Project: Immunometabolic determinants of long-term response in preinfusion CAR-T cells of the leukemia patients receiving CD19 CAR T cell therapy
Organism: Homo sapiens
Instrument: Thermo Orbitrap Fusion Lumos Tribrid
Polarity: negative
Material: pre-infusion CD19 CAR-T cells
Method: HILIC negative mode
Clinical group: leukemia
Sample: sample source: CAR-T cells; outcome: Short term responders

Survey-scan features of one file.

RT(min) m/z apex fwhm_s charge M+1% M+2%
1.92 291.1997 3.1e4 186 - - -
1.94 164.0214 7.1e4 35 - - -
1.94 202.0561 1.4e5 6 - - -
1.94 178.2917 4.7e4 10 - - -
1.95 202.1056 6.8e4 13 - - -
1.98 121.0295 3.2e5 16 - - -
1.98 202.0453 6.4e4 6 - - -
1.99 112.9902 1.5e5 12 - - -
1.99 162.9560 1.0e5 50 - - -
1.99 138.9408 1.0e5 63 - - -
1.99 135.9499 8.1e4 6 - - -
1.99 88.0149 4.0e4 5 - - -
2.01 202.0473 7.9e4 9 - - -
2.02 93.0094 2.9e5 27 - - -
2.03 208.9344 5.4e4 69 - - -
2.03 236.9530 3.7e4 32 - - -
2.04 156.9446 2.4e5 123 - - -
2.04 186.9335 8.0e4 49 - - -
2.04 103.9567 5.0e4 88 - - -
2.05 89.0244 3.0e5 3 - - -
2.05 184.9380 1.7e5 56 - - -
2.05 235.8701 4.6e4 27 - - -
2.05 192.0235 3.4e4 76 - - -
2.06 123.9021 2.8e5 12 - - -
2.06 116.0099 5.5e4 56 - - -
2.06 182.0093 3.2e4 138 - - -
2.07 94.9806 2.6e5 15 - - -
2.07 202.0580 2.0e5 3 - - -
2.07 111.9375 1.3e5 51 - - -
2.07 141.9377 9.4e4 58 - - -
2.07 202.1151 3.5e4 7 - - -
2.08 173.0041 4.1e4 45 - - -
2.10 118.0047 6.7e4 129 - - -
2.10 88.0149 3.3e4 12 - - -
2.10 138.9439 8.9e4 48 - - -
2.10 202.0526 8.4e4 3 - - -
2.10 149.9447 6.4e4 107 - - -
2.10 112.9824 5.9e4 15 - - -
2.11 116.9342 3.1e5 6 - - -
2.11 202.0612 2.5e5 16 - - -
2.12 112.9991 2.7e5 3 - - -
2.13 112.9894 1.4e5 11 - - -
2.19 201.6856 9.6e4 10 - - -
2.19 135.9507 8.2e4 28 - - -
2.20 94.9806 2.6e5 4 - - -
2.20 112.9892 1.5e5 7 - - -
2.20 202.1024 8.6e4 13 - - -
2.21 215.0417 3.1e4 11 - - -
2.22 112.9818 5.3e4 6 - - -
2.23 289.9921 2.8e5 262 - - -
2.23 202.1055 8.1e4 7 - - -
2.23 89.8136 3.9e4 32 - - -
2.23 179.0542 3.4e4 27 - - -
2.23 259.1186 3.2e4 32 - - -
2.24 112.9991 3.1e5 5 - - -
2.24 202.4755 1.1e5 29 - - -
2.24 217.0117 5.6e4 190 - - -
2.24 275.0358 3.7e4 76 - - -
2.25 89.0244 3.1e5 27 - - -
2.26 112.9991 2.8e5 2 - - -
2.27 123.9020 2.6e5 4 - - -
2.29 88.0149 3.2e4 10 - - -
2.30 272.8831 3.7e4 6 - - -
2.33 202.0580 1.4e5 6 - - -
2.33 113.9943 8.5e4 19 - - -
2.33 248.0799 3.0e4 36 - - -
2.34 112.9891 2.0e5 10 - - -
2.34 135.9498 7.9e4 12 - - -
2.34 201.6816 6.7e4 5 - - -
2.34 202.0456 6.2e4 5 - - -
2.34 85.9996 4.8e4 93 - - -
2.34 112.9822 5.1e4 6 - - -
2.35 115.0400 3.1e5 6 - - -
2.38 123.9021 2.5e5 15 - - -
2.38 112.9900 1.9e5 9 - - -
2.40 94.9806 2.5e5 22 - - -
2.40 158.9447 6.3e4 6 - - -
2.41 116.9342 3.4e5 12 - - -
2.41 288.0089 1.2e5 12 - - -
2.41 202.1088 7.1e4 5 - - -
2.43 201.6830 9.4e4 5 - - -
2.43 131.0350 7.0e4 44 - - -
2.43 168.0666 6.7e4 43 - - -
2.43 186.0774 3.7e4 183 - - -
2.44 115.0400 3.3e5 7 - - -
2.44 112.9991 3.2e5 17 - - -
2.47 93.0094 3.0e5 19 - - -
2.47 202.0612 1.9e5 7 - - -
2.47 202.0994 1.8e5 9 - - -
2.47 116.0254 1.8e5 179 - - -
2.47 158.9459 5.7e4 14 - - -
2.47 272.8832 4.2e4 7 - - -
2.47 195.9063 3.9e4 3 - - -
2.48 202.4721 7.6e4 6 - - -
2.49 202.0425 5.4e4 5 - - -
2.53 112.9896 1.6e5 11 - - -
2.54 113.9942 6.6e4 6 - - -
2.54 290.9970 4.4e4 53 - - -
2.57 116.9342 3.0e5 7 - - -
2.58 115.0400 3.2e5 3 - - -
